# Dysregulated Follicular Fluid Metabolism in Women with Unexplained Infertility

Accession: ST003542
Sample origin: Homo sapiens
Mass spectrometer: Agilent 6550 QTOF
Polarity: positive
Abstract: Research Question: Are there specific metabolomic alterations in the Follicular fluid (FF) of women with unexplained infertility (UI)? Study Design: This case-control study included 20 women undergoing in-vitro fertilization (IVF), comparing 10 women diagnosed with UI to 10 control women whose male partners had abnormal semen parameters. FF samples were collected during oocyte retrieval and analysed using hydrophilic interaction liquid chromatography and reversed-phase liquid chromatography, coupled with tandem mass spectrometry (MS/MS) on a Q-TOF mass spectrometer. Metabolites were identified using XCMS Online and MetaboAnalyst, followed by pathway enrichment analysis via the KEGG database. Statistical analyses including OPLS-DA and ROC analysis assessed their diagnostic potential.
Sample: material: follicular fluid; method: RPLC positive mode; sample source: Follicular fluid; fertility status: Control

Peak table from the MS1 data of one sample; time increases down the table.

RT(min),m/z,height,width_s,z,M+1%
14.58,309.3213,2.3e3,221,-,-
14.58,764.5797,1.7e3,43,-,-
14.64,924.4914,2.2e3,225,-,-
14.64,890.5280,1.9e3,211,-,-
14.64,566.3142,1.3e3,113,-,-
14.70,378.3519,2.7e3,237,-,-
14.70,376.2278,2.7e3,237,-,-
14.70,595.5946,1.6e3,110,-,-
14.70,776.5784,1.3e3,58,-,-
14.78,816.5773,1.9e3,51,-,-
14.78,116.1050,1.6e3,43,-,-
14.78,719.5679,1.4e3,114,-,-
14.78,279.2011,1.4e3,54,-,-
14.78,193.1195,1.3e3,31,-,-
14.78,634.4432,1.2e3,31,-,-
14.84,332.2144,4.4e3,265,-,-
14.84,328.2230,4.0e3,100,-,-
14.84,828.5408,3.9e3,262,-,-
14.84,308.2024,2.1e3,183,-,-
14.84,706.4270,1.9e3,218,-,-
14.90,437.3391,4.8e3,272,-,-
14.90,831.5603,2.8e3,236,-,-
14.90,158.0936,1.7e3,97,-,-
14.90,858.5861,1.5e3,90,-,-
14.90,350.2483,1.4e3,87,-,-
14.90,881.7046,1.2e3,36,-,-
14.97,422.3774,4.2e3,267,-,-
14.97,435.2720,3.3e3,268,-,-
14.97,392.3673,2.0e3,194,-,-
14.97,925.4986,1.6e3,180,-,-
14.97,909.5313,1.5e3,107,-,-
14.97,385.3445,1.4e3,31,-,-
15.03,805.5446,5.9e3,259,-,-
15.03,639.6501,5.1e3,246,-,-
15.03,864.5110,2.9e3,244,-,-
15.03,863.5054,1.7e3,192,-,-
15.03,876.4803,1.2e3,39,-,-
15.10,298.1981,6.6e3,259,-,-
15.10,773.5802,5.8e3,180,-,-
15.10,510.4283,3.2e3,274,-,-
15.10,290.2641,2.3e3,274,-,-
15.10,706.5270,2.3e3,177,-,-
15.10,486.3680,1.4e3,39,-,-
15.10,545.4528,1.4e3,108,-,-
15.17,420.2531,5.6e3,258,-,-
15.17,493.3130,2.2e3,231,-,-
15.17,791.5665,1.9e3,178,-,-
15.17,554.5533,1.6e3,140,-,-
15.17,822.7425,1.3e3,31,-,-
15.23,830.5566,5.0e3,252,-,-
15.23,141.9806,2.3e3,201,-,-
15.23,174.1249,2.1e3,201,-,-
15.23,652.6616,1.9e3,180,-,-
15.23,927.5151,1.5e3,87,-,-
15.23,547.3944,1.5e3,52,-,-
15.30,149.0934,2.6e3,215,-,-
15.30,124.0752,1.7e3,90,-,-
15.30,721.5825,1.6e3,110,-,-
15.30,457.3429,1.3e3,19,-,-
15.36,772.5802,1.2e4,102,-,-
15.36,612.6221,4.7e3,257,-,-
15.36,816.6292,2.9e3,120,-,-
15.36,734.4018,2.6e3,230,-,-
15.36,143.9952,1.6e3,86,-,-
15.36,332.2751,1.6e3,35,-,-
15.36,672.5177,1.5e3,59,-,-
15.36,717.5764,1.4e3,47,-,-
15.36,156.0990,1.3e3,43,-,-
15.36,156.9999,1.3e3,24,-,-
15.42,772.6061,8.7e3,63,-,-
15.42,297.2116,8.5e3,267,-,-
15.42,167.0679,1.5e3,28,-,-
15.42,497.4167,1.5e3,79,-,-
15.42,164.1410,1.2e3,20,-,-
15.49,297.1917,9.3e3,254,-,-
15.49,774.5928,5.0e3,130,-,-
15.49,352.2288,2.4e3,227,-,-
15.49,240.1766,2.3e3,200,-,-
15.49,842.5149,1.8e3,194,-,-
15.49,532.3711,1.4e3,23,-,-
15.57,311.2282,1.6e4,271,-,-
15.57,593.5896,1.3e4,279,-,-
15.57,326.2178,2.0e3,217,-,-
15.57,748.5904,1.9e3,143,-,-
15.57,754.5302,1.4e3,67,-,-
15.57,886.5043,1.4e3,35,-,-
15.57,362.2277,1.3e3,24,-,-
15.62,539.5339,7.9e3,275,-,-
15.62,592.4543,1.3e3,55,-,-
15.69,558.2833,4.6e3,258,-,-
15.69,193.1553,1.4e3,79,-,-
15.76,462.2917,2.5e3,92,-,-
15.76,736.5652,2.2e3,214,-,-
15.76,233.1120,1.5e3,86,-,-
15.76,413.2620,1.4e3,40,-,-
15.76,816.5779,1.4e3,24,-,-
15.82,436.3358,1.5e4,272,-,-
15.82,625.6338,4.3e3,227,-,-
15.82,466.4026,4.1e3,276,-,-
15.82,900.4925,2.7e3,208,1,62
15.82,313.1859,2.3e3,240,-,-
15.82,775.5926,2.2e3,239,-,-
15.82,182.1871,1.9e3,31,-,-
15.82,265.1858,1.6e3,141,-,-
15.82,922.4726,1.3e3,40,-,-
15.82,564.3685,1.2e3,36,-,-
15.90,756.5441,9.3e3,245,-,-
15.90,448.2985,3.4e3,249,-,-
15.90,733.5467,2.6e3,227,-,-
15.90,103.1293,2.6e3,193,-,-
15.90,210.1313,2.4e3,194,-,-
15.90,899.4820,2.0e3,137,-,-
15.90,478.3822,1.5e3,118,-,-
15.90,931.5052,1.2e3,94,-,-
15.94,331.2125,1.5e4,259,-,-
15.94,164.9271,1.0e4,192,-,-
15.94,327.2015,6.2e3,262,-,-
15.94,822.4555,3.0e3,248,1,51
15.94,340.2355,2.3e3,246,-,-
15.94,556.4349,2.1e3,263,-,-
15.94,291.1615,2.0e3,128,-,-
15.94,332.2749,1.3e3,20,-,-
16.01,127.0976,1.1e4,198,-,-
16.01,139.9855,6.4e3,197,-,-
16.01,328.2070,2.7e3,173,-,-
16.01,704.3217,1.8e3,144,-,-
16.01,457.3437,1.4e3,47,-,-
16.01,223.1367,1.3e3,47,-,-
16.01,776.5793,1.2e3,15,-,-
16.09,624.6302,9.3e3,250,-,-
16.09,429.3982,6.2e3,256,-,-
16.09,597.6000,4.9e3,293,-,-
16.09,129.0947,4.4e3,188,-,-
16.09,284.2020,4.3e3,241,-,-
16.09,289.1650,2.6e3,139,-,-
16.09,142.9456,2.3e3,197,-,-
16.09,450.3513,1.7e3,225,-,-
16.09,790.6676,1.2e3,32,-,-
16.16,434.2685,1.3e4,260,-,-
16.16,452.3876,3.3e3,290,-,-
16.16,648.3863,3.1e3,266,1,40
16.21,328.2265,4.1e3,194,-,-
16.21,165.1245,2.4e3,256,-,-
16.21,151.1092,2.2e3,243,-,-
16.21,716.5401,1.4e3,44,-,-
16.30,596.5969,1.2e4,293,-,-
16.30,478.2944,3.5e3,260,-,-
16.30,526.4238,3.4e3,286,-,-
16.30,509.4965,3.2e3,270,-,-
16.30,443.3281,2.1e3,222,-,-
16.30,397.1793,1.8e3,161,-,-
16.30,670.4308,1.6e3,159,-,-
16.30,258.0146,1.6e3,46,-,-
16.35,108.0789,1.2e4,263,-,-
16.35,492.3099,7.5e3,253,-,-
16.35,722.5140,2.8e3,262,1,70
16.35,634.3711,2.3e3,253,-,-
16.35,438.3715,2.3e3,244,-,-
16.35,152.0543,2.2e3,165,-,-
16.35,329.1529,1.9e3,194,-,-
16.35,590.4187,1.6e3,197,-,-
16.35,834.4855,1.4e3,73,-,-
16.35,692.4126,1.4e3,93,-,-
16.35,124.0756,1.4e3,20,-,-
16.35,372.3516,1.3e3,46,-,-
16.42,482.3981,3.3e3,275,-,-
16.42,570.4497,3.1e3,293,-,-
16.42,217.1015,3.1e3,235,-,-
16.42,199.9740,2.9e3,150,-,-
16.42,512.4105,2.8e3,296,-,-
16.42,507.3308,1.7e3,139,-,-
16.42,137.0937,1.6e3,206,-,-
16.42,353.1527,1.5e3,39,-,-
16.42,172.0556,1.2e3,19,-,-
16.48,249.1807,5.2e3,260,-,-
16.48,127.0214,4.5e3,37,-,-
16.48,261.1271,3.6e3,225,-,-
16.48,239.1453,3.4e3,265,-,-
16.48,485.3518,3.4e3,59,-,-
16.48,242.1250,3.3e3,248,-,-
16.48,195.1200,3.1e3,252,-,-
16.48,177.0295,2.8e3,20,-,-
16.48,305.1529,2.3e3,214,-,-
16.48,176.0309,2.1e3,20,-,-
16.48,468.3834,2.0e3,260,-,-
16.48,257.1858,1.8e3,92,-,-
16.48,411.1936,1.7e3,67,-,-
16.48,285.1267,1.7e3,20,-,-
16.58,116.1051,6.0e3,27,-,-
16.58,235.1289,5.6e3,275,-,-
16.58,544.4492,3.6e3,279,-,-
16.58,128.1045,3.5e3,212,-,-
16.58,690.3059,3.0e3,223,-,-
16.58,165.0879,2.7e3,131,-,-
16.58,646.3509,2.7e3,146,-,-
16.58,209.1499,2.6e3,233,-,-
16.58,572.4796,2.5e3,269,-,-
16.58,832.4816,2.0e3,40,-,-
16.58,599.3825,1.7e3,49,-,-
16.58,312.3211,1.7e3,24,-,-
16.58,233.1500,1.3e3,56,-,-
16.63,383.3938,1.5e4,243,1,30
16.63,356.2378,1.0e4,207,1,24
16.63,419.3095,9.2e3,243,1,28
16.63,391.2783,8.4e3,277,1,27
16.63,251.1236,8.1e3,264,-,-
16.63,583.2469,6.8e3,271,-,-
16.63,310.3060,6.2e3,281,1,21
16.63,384.3413,4.8e3,243,-,-
16.63,209.1143,4.5e3,73,-,-
16.63,149.0207,4.1e3,35,-,-
16.63,179.0681,3.7e3,265,-,-
16.63,483.6398,3.6e3,16,3,81
16.63,664.4485,3.6e3,303,-,-
16.63,194.9695,3.4e3,62,-,-
16.63,583.3688,3.4e3,22,2,65
16.63,167.0677,3.4e3,29,-,-
16.63,193.1191,3.2e3,45,-,-
16.63,279.1547,3.2e3,285,-,-
16.63,296.1817,3.1e3,42,-,-
16.63,321.3103,3.0e3,38,-,-
16.63,327.2952,3.0e3,246,-,-
16.63,284.2897,2.9e3,52,-,-
16.63,384.7669,2.9e3,37,-,-
16.63,135.0778,2.8e3,145,-,-
16.63,578.3667,2.6e3,16,-,-
16.63,114.0894,2.6e3,33,-,-
16.63,441.7825,2.6e3,23,2,55
16.63,235.1654,2.5e3,37,-,-
16.63,516.4183,2.5e3,275,-,-
16.63,292.2075,2.4e3,171,-,-
16.63,253.0107,2.4e3,35,-,-
16.63,366.3678,2.4e3,32,-,-
16.63,344.2042,2.4e3,160,-,-
16.63,336.3203,2.3e3,195,-,-
16.63,237.1447,2.3e3,223,-,-
16.63,293.1695,2.0e3,66,-,-
16.63,725.4575,2.0e3,16,-,-
16.63,255.1180,2.0e3,78,-,-
16.63,179.1037,2.0e3,46,-,-
16.63,283.1710,1.9e3,219,-,-
16.63,848.4563,1.9e3,38,-,-
16.63,309.2370,1.8e3,24,-,-
16.63,137.0593,1.8e3,76,-,-
16.63,195.0980,1.8e3,54,-,-
16.63,115.0520,1.7e3,95,-,-
16.63,392.2226,1.7e3,32,-,-
16.63,243.1748,1.5e3,18,-,-
16.63,350.2481,1.5e3,17,-,-
16.63,441.2915,1.4e3,44,-,-
16.63,850.4624,1.4e3,30,-,-
16.63,860.5128,1.4e3,27,-,-
16.63,136.9285,1.4e3,46,-,-
16.63,456.3411,1.4e3,16,-,-
16.71,311.1806,1.0e4,42,1,25
16.71,363.1670,5.4e3,16,-,-
16.71,534.3638,5.2e3,10,-,-
16.71,627.5264,4.1e3,16,-,-
16.71,358.3260,4.1e3,233,-,-
16.71,362.2273,3.5e3,46,-,-
16.71,256.2593,3.4e3,37,-,-
16.71,774.6404,3.3e3,24,-,-
16.71,408.3622,3.2e3,271,-,-
16.71,364.3370,3.0e3,16,-,-
16.71,406.2377,2.7e3,44,-,-
16.71,237.1077,2.3e3,105,-,-
16.71,223.1298,2.3e3,54,-,-
16.71,538.3323,2.2e3,185,-,-
16.71,910.5184,1.7e3,40,-,-
16.71,381.1996,1.6e3,20,-,-
16.71,295.1850,1.5e3,34,-,-
16.71,400.2776,1.4e3,25,-,-
16.71,564.3662,1.4e3,27,-,-
16.75,731.5960,1.5e4,23,-,-
16.75,729.5805,8.5e3,23,1,56
16.75,790.5646,2.4e3,40,-,-
16.75,718.5709,2.2e3,15,-,-
16.75,398.7559,1.9e3,27,-,-
16.84,964.4570,1.4e4,23,1,48
16.84,675.5340,9.2e3,24,1,49
16.84,992.4799,8.7e3,23,1,45
16.84,990.4638,8.0e3,23,1,47
16.84,968.4627,7.9e3,23,1,49
16.84,689.5499,5.5e3,20,1,42
16.84,988.4572,5.5e3,23,1,54
16.84,911.4573,3.8e3,24,-,-
16.84,883.4237,3.2e3,16,-,-
16.84,885.4282,2.7e3,16,-,-
16.84,830.4272,2.4e3,16,-,-
16.84,608.2586,2.3e3,260,-,-
16.84,717.5792,2.1e3,15,-,-
16.88,550.3746,5.9e3,25,1,35
16.88,572.3622,5.1e3,25,1,44
16.88,506.3513,5.0e3,17,-,-
16.88,828.4281,3.9e3,19,-,-
16.88,909.4541,3.9e3,20,-,-
16.88,552.3932,3.3e3,19,-,-
16.88,112.9980,3.0e3,51,-,-
16.88,538.3780,2.5e3,16,-,-
16.88,504.3384,2.5e3,263,-,-
16.97,478.3222,1.5e4,22,1,25
16.97,726.2299,1.5e4,17,1,33
16.97,480.3378,1.4e4,22,1,25
16.97,705.2307,1.3e4,17,-,-
16.97,508.3687,1.3e4,22,1,29
16.97,482.3179,1.3e4,22,1,22
16.97,706.2258,1.3e4,17,1,34
16.97,184.0704,1.2e4,25,-,-
16.97,609.2203,1.1e4,17,1,43
16.97,570.3462,1.0e4,22,1,40
16.97,613.2496,9.0e3,17,1,47
16.97,611.2324,7.4e3,17,1,45
16.97,570.2554,6.9e3,26,1,29
16.97,267.6432,6.4e3,21,-,-
16.97,576.2714,5.3e3,17,-,-
16.97,534.2886,5.2e3,17,-,-
16.97,621.1968,5.0e3,17,-,-
16.97,666.2538,4.7e3,17,-,-
16.97,566.3144,4.6e3,22,-,-
16.97,690.2122,4.6e3,17,-,-
16.97,502.3215,4.5e3,25,1,33
16.97,279.6432,4.5e3,21,-,-
16.97,688.2154,4.4e3,17,-,-
16.97,562.2516,3.9e3,17,-,-
16.97,580.2835,3.6e3,21,-,-
16.97,734.2563,3.6e3,17,-,-
16.97,184.0249,3.4e3,76,-,-
16.97,296.6638,3.1e3,17,-,-
16.97,752.2315,2.9e3,17,-,-
16.97,750.2290,2.9e3,17,-,-
16.97,623.1954,2.7e3,17,-,-
16.97,189.9683,2.6e3,132,-,-
16.97,716.2394,2.6e3,17,-,-
16.97,594.2540,2.6e3,14,-,-
16.97,268.1487,2.5e3,37,-,-
16.97,280.6507,2.4e3,17,-,-
16.97,628.2131,2.4e3,21,-,-
16.97,598.2833,2.3e3,17,-,-
16.97,718.2402,2.3e3,17,-,-
16.97,668.2511,2.2e3,17,-,-
16.97,459.2418,2.2e3,17,-,-
16.97,600.2760,2.2e3,17,-,-
16.97,578.2719,2.2e3,17,-,-
16.97,635.2299,1.8e3,17,-,-
16.97,314.2277,1.7e3,26,-,-
16.97,630.2103,1.6e3,17,-,-
16.97,313.2690,1.4e3,17,-,-
16.97,532.3310,1.1e3,17,-,-
17.02,239.1019,9.3e3,22,-,-
17.02,148.9424,4.7e3,140,-,-
17.02,206.9837,2.3e3,135,-,-
17.02,102.0900,2.0e3,72,-,-
17.02,333.0990,1.4e3,41,-,-
17.02,129.0966,1.1e3,21,-,-
17.12,143.9968,7.5e3,58,-,-
17.12,194.1141,5.3e3,32,-,-
17.12,202.0404,2.8e3,85,-,-
17.12,243.1793,1.9e3,36,-,-
17.12,188.0659,1.8e3,32,-,-
17.12,241.1507,1.2e3,28,-,-
17.12,190.8446,1.1e3,22,-,-
17.12,195.1333,1.1e3,61,-,-
17.12,208.9812,9.7e2,56,-,-
17.12,154.0833,8.2e2,29,-,-
17.19,152.0538,7.3e3,41,-,-
17.19,125.9839,3.4e3,61,-,-
17.19,308.7571,1.8e3,21,-,-
17.19,154.9875,1.5e3,92,-,-
17.19,310.7558,1.1e3,18,-,-
17.19,366.7156,1.1e3,18,-,-
17.19,250.7993,1.1e3,16,-,-
17.19,146.0782,8.2e2,19,-,-
17.19,201.0979,7.9e2,56,-,-
17.24,144.0992,5.4e3,40,1,17
17.24,113.1053,4.6e3,57,-,-
17.24,146.9922,1.7e3,50,-,-
17.24,156.0744,1.6e3,53,-,-
17.24,132.0994,1.2e3,35,-,-
17.24,127.0713,1.2e3,118,-,-
17.24,114.0528,1.2e3,54,-,-
17.24,156.0990,1.2e3,57,-,-
17.24,192.0173,1.0e3,28,-,-
17.24,173.0095,1.0e3,32,-,-
17.24,145.1307,8.7e2,51,-,-
17.24,195.0607,6.9e2,51,-,-
17.24,302.9073,6.8e2,19,-,-
17.24,133.0983,6.5e2,71,-,-
17.24,147.9800,6.4e2,119,-,-
17.24,122.0942,6.3e2,31,-,-
17.24,155.1050,6.3e2,33,-,-
17.24,181.1190,5.7e2,46,-,-
17.32,222.1095,7.8e2,28,-,-
17.32,140.0314,7.7e2,22,-,-
17.32,185.9944,6.1e2,70,-,-
17.32,235.0015,5.3e2,43,-,-
17.39,161.0516,2.0e3,40,-,-
17.39,250.9784,1.5e3,32,-,-
17.39,161.0705,1.3e3,20,-,-
17.39,207.0576,1.3e3,34,-,-
17.39,278.9652,1.1e3,35,-,-
